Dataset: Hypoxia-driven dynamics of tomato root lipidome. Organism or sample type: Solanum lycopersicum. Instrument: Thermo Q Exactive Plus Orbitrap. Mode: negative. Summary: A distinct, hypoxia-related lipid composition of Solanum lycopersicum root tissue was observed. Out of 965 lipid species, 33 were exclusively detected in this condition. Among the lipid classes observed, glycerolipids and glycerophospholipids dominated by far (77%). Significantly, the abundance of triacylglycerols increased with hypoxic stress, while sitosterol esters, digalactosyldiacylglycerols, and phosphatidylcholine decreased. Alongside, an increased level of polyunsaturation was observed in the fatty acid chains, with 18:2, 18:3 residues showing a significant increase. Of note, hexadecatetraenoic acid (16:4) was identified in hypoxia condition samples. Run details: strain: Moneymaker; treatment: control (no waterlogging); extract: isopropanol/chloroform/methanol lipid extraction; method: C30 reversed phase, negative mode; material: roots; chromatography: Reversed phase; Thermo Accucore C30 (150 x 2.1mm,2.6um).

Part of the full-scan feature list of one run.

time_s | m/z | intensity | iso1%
54 | 309.1195 | 2.5e5 | -
54 | 449.1459 | 2.3e5 | -
54 | 369.1324 | 2.1e5 | -
54 | 421.1630 | 2.0e5 | -
54 | 168.8568 | 2.0e5 | -
54 | 196.0245 | 2.0e5 | -
54 | 129.9745 | 1.9e5 | -
54 | 333.1934 | 1.6e5 | -
54 | 559.2164 | 1.5e5 | -
54 | 137.0344 | 1.4e5 | -
54 | 254.1398 | 1.4e5 | -
54 | 152.9950 | 1.3e5 | -
54 | 461.1613 | 1.3e5 | -
54 | 357.1071 | 1.2e5 | -
54 | 242.0250 | 1.0e5 | -
54 | 260.8509 | 1.0e5 | -
54 | 439.1744 | 9.2e4 | -
54 | 393.1771 | 8.7e4 | -
56 | 112.9876 | 2.9e5 | -
56 | 139.9069 | 9.3e4 | -
56 | 155.0340 | 6.8e4 | -
57 | 282.1138 | 3.6e5 | -
57 | 181.0500 | 2.6e5 | -
57 | 165.0184 | 1.6e5 | -
57 | 164.0344 | 1.5e5 | -
57 | 200.1287 | 1.3e5 | -
57 | 157.0108 | 1.2e5 | -
57 | 232.0824 | 1.1e5 | -
57 | 235.0611 | 1.1e5 | -
59 | 268.0596 | 5.5e5 | -
59 | 337.1508 | 5.1e5 | 15
59 | 347.0598 | 5.0e5 | -
59 | 147.0653 | 4.7e5 | -
59 | 177.0186 | 3.7e5 | -
59 | 214.1445 | 3.2e5 | -
59 | 201.0763 | 3.2e5 | -
59 | 239.1054 | 3.1e5 | -
59 | 249.0616 | 3.0e5 | -
59 | 189.0762 | 3.0e5 | -
59 | 167.0341 | 3.0e5 | -
59 | 203.0920 | 2.8e5 | -
59 | 301.0719 | 2.7e5 | -
59 | 431.2290 | 2.6e5 | -
59 | 278.0884 | 2.6e5 | -
59 | 231.0872 | 2.5e5 | -
59 | 365.1375 | 2.5e5 | -
59 | 193.0500 | 2.3e5 | -
59 | 161.0810 | 2.2e5 | -
59 | 241.1082 | 2.1e5 | -
59 | 172.0243 | 1.9e5 | -
59 | 181.0247 | 1.8e5 | -
59 | 270.0564 | 1.6e5 | -
59 | 183.0656 | 1.5e5 | -
59 | 214.1082 | 1.3e5 | -
59 | 297.1347 | 1.2e5 | -
59 | 331.1403 | 1.1e5 | -
59 | 335.1617 | 1.1e5 | -
59 | 521.1244 | 1.1e5 | -
59 | 411.1602 | 9.4e4 | -
59 | 153.0547 | 8.5e4 | -
61 | 175.0968 | 5.4e5 | -
61 | 115.0195 | 5.3e5 | -
61 | 285.1347 | 5.1e5 | -
61 | 227.0711 | 4.8e5 | -
61 | 243.1237 | 4.7e5 | -
61 | 177.0549 | 4.7e5 | -
61 | 215.0921 | 4.5e5 | -
61 | 205.0135 | 4.3e5 | -
61 | 117.0544 | 4.2e5 | -
61 | 179.0277 | 4.0e5 | -
61 | 583.2609 | 4.0e5 | -
61 | 157.0861 | 3.7e5 | -
61 | 315.1456 | 3.6e5 | -
61 | 209.0451 | 3.6e5 | -
61 | 513.1194 | 3.5e5 | 32
61 | 257.1032 | 3.4e5 | -
61 | 117.0180 | 3.4e5 | -
61 | 569.2453 | 3.4e5 | 31
61 | 611.2560 | 3.4e5 | -
61 | 238.0720 | 3.1e5 | -
61 | 341.1972 | 3.0e5 | -
61 | 213.0765 | 3.0e5 | -
61 | 143.0703 | 2.9e5 | -
61 | 204.0171 | 2.8e5 | -
61 | 229.1079 | 2.8e5 | -
61 | 207.0658 | 2.7e5 | -
61 | 178.0437 | 2.7e5 | -
61 | 165.0548 | 2.7e5 | -
61 | 323.1867 | 2.7e5 | -
61 | 161.0254 | 2.6e5 | -
61 | 155.0704 | 2.5e5 | -
61 | 289.1450 | 2.4e5 | -
61 | 395.1913 | 2.4e5 | -
61 | 105.0158 | 2.3e5 | -
61 | 103.0387 | 2.3e5 | -
61 | 149.0233 | 2.3e5 | -
61 | 245.1394 | 2.3e5 | -
61 | 287.0023 | 2.2e5 | -
61 | 231.1236 | 2.2e5 | -
61 | 625.2717 | 2.1e5 | -
61 | 259.1189 | 2.1e5 | -
61 | 285.1709 | 2.1e5 | -
61 | 417.2135 | 2.1e5 | -
61 | 253.1082 | 2.1e5 | -
61 | 179.0341 | 2.0e5 | -
61 | 301.1294 | 2.0e5 | -
61 | 332.9923 | 2.0e5 | -
61 | 273.1346 | 1.9e5 | -
61 | 271.1187 | 1.9e5 | -
61 | 163.0392 | 1.9e5 | -
61 | 259.0645 | 1.9e5 | -
61 | 151.0217 | 1.9e5 | -
61 | 245.1031 | 1.7e5 | -
61 | 115.0387 | 1.7e5 | -
61 | 162.0188 | 1.7e5 | -
61 | 341.1610 | 1.6e5 | -
61 | 127.0752 | 1.6e5 | -
61 | 289.1296 | 1.6e5 | -
61 | 281.1397 | 1.6e5 | -
61 | 267.1241 | 1.6e5 | -
61 | 154.0136 | 1.6e5 | -
61 | 283.1187 | 1.6e5 | -
61 | 136.0392 | 1.5e5 | -
61 | 347.1716 | 1.5e5 | -
61 | 351.1227 | 1.5e5 | -
61 | 364.1771 | 1.5e5 | -
61 | 209.0815 | 1.5e5 | -
61 | 261.0982 | 1.5e5 | -
61 | 273.0982 | 1.4e5 | -
61 | 205.0864 | 1.3e5 | -
61 | 247.1187 | 1.3e5 | -
61 | 369.1925 | 1.3e5 | -
61 | 357.1921 | 1.3e5 | -
61 | 399.2389 | 1.2e5 | -
61 | 146.0236 | 1.2e5 | -
61 | 122.0235 | 1.2e5 | -
61 | 373.1872 | 1.2e5 | -
61 | 343.1398 | 1.2e5 | -
61 | 169.0497 | 1.1e5 | -
61 | 159.0291 | 9.9e4 | -
61 | 324.2182 | 9.8e4 | -
61 | 225.0767 | 8.5e4 | -
61 | 113.0594 | 8.3e4 | -
61 | 275.1503 | 8.2e4 | -
62 | 269.1397 | 5.3e5 | -
62 | 327.2179 | 5.0e5 | 24
62 | 197.0813 | 5.0e5 | -
62 | 331.1225 | 4.8e5 | -
62 | 183.1020 | 4.7e5 | -
62 | 493.2295 | 4.3e5 | -
62 | 213.1128 | 4.0e5 | -
62 | 497.2244 | 3.7e5 | -
62 | 257.1396 | 3.6e5 | -
62 | 231.1600 | 3.5e5 | -
62 | 167.1069 | 3.1e5 | -
62 | 305.1182 | 3.1e5 | -
62 | 181.0863 | 2.9e5 | -
62 | 479.2139 | 2.7e5 | -
62 | 303.1451 | 2.6e5 | -
62 | 135.0440 | 2.4e5 | -
62 | 195.0657 | 2.2e5 | -
62 | 232.0436 | 2.2e5 | -
62 | 271.1554 | 2.0e5 | -
62 | 793.4386 | 2.0e5 | -
62 | 327.1816 | 1.9e5 | -
62 | 225.0555 | 1.6e5 | -
62 | 467.2140 | 1.6e5 | -
62 | 168.0294 | 1.5e5 | -
62 | 321.1711 | 1.5e5 | -
62 | 197.1177 | 1.5e5 | -
62 | 171.9461 | 1.4e5 | -
62 | 299.1865 | 1.4e5 | -
62 | 259.1552 | 1.3e5 | -
62 | 329.0856 | 1.3e5 | -
62 | 353.1611 | 1.2e5 | -
62 | 320.2234 | 1.1e5 | -
62 | 127.0388 | 1.1e5 | -
62 | 337.1661 | 9.9e4 | -
62 | 289.1660 | 9.6e4 | -
62 | 158.9677 | 9.1e4 | -
62 | 291.1450 | 8.1e4 | -
64 | 317.1606 | 5.1e5 | -
64 | 229.1443 | 4.4e5 | -
64 | 271.0283 | 4.4e5 | -
64 | 316.0257 | 4.1e5 | -
64 | 185.1176 | 3.1e5 | -
64 | 150.0009 | 2.4e5 | -
64 | 159.9382 | 2.0e5 | -
64 | 125.0959 | 1.6e5 | -
64 | 153.0911 | 1.5e5 | -
64 | 195.1021 | 1.4e5 | -
64 | 334.1301 | 1.4e5 | -
64 | 105.0179 | 1.3e5 | -
64 | 189.9308 | 1.3e5 | -
64 | 259.1916 | 9.9e4 | -
64 | 115.9235 | 8.9e4 | -
66 | 141.0909 | 4.7e5 | -
66 | 152.0343 | 4.4e5 | -
66 | 135.0287 | 1.4e5 | -
66 | 273.0439 | 1.2e5 | -
